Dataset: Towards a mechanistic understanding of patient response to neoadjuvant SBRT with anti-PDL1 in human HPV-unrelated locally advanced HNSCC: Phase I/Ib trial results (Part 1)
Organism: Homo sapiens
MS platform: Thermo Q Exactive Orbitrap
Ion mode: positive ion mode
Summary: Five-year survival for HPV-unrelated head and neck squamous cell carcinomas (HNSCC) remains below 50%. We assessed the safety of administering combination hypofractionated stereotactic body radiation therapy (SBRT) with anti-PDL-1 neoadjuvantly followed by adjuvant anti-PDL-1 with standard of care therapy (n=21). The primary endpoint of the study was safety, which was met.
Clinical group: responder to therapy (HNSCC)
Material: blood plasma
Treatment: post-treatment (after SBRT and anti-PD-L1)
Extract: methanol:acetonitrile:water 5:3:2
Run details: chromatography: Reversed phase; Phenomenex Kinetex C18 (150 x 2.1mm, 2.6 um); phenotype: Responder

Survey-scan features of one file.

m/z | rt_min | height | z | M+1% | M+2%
193.989 | 3.99 | 1.5e5 | - | - | -
96.961 | 3.99 | 1.5e5 | - | - | -
149.071 | 3.99 | 1.4e5 | - | - | -
131.035 | 3.99 | 1.3e5 | - | - | -
247.943 | 3.99 | 1.2e5 | - | - | -
222.016 | 3.99 | 1.2e5 | - | - | -
133.927 | 3.99 | 1.1e5 | - | - | -
310.854 | 3.99 | 9.0e4 | - | - | -
119.523 | 3.99 | 8.7e4 | - | - | -
139.996 | 3.99 | 7.1e4 | - | - | -
201.999 | 3.99 | 7.0e4 | - | - | -
169.006 | 3.99 | 5.9e4 | - | - | -
359.818 | 3.99 | 5.9e4 | - | - | -
249.939 | 3.99 | 5.7e4 | - | - | -
129.959 | 3.99 | 5.6e4 | - | - | -
173.201 | 3.99 | 5.4e4 | - | - | -
362.912 | 3.99 | 5.4e4 | - | - | -
111.092 | 3.99 | 5.3e4 | - | - | -
127.050 | 3.99 | 5.1e4 | - | - | -
125.972 | 3.99 | 5.1e4 | - | - | -
374.942 | 3.99 | 4.0e4 | - | - | -
232.989 | 3.99 | 3.9e4 | - | - | -
111.969 | 4.00 | 3.1e5 | - | - | -
287.888 | 4.00 | 3.0e5 | - | - | -
131.930 | 4.00 | 3.0e5 | - | - | -
197.001 | 4.00 | 2.9e5 | - | - | -
170.961 | 4.00 | 2.7e5 | - | - | -
201.991 | 4.00 | 2.7e5 | - | - | -
331.914 | 4.00 | 2.6e5 | - | - | -
194.021 | 4.00 | 2.6e5 | - | - | -
211.987 | 4.00 | 2.3e5 | - | - | -
287.980 | 4.00 | 2.3e5 | - | - | -
155.987 | 4.00 | 2.1e5 | - | - | -
582.207 | 4.00 | 2.1e5 | 1 | 46 | -
242.022 | 4.00 | 2.0e5 | - | - | -
320.883 | 4.00 | 1.8e5 | - | - | -
137.000 | 4.00 | 1.8e5 | - | - | -
308.857 | 4.00 | 1.8e5 | - | - | -
72.938 | 4.00 | 1.6e5 | - | - | -
212.012 | 4.00 | 1.6e5 | - | - | -
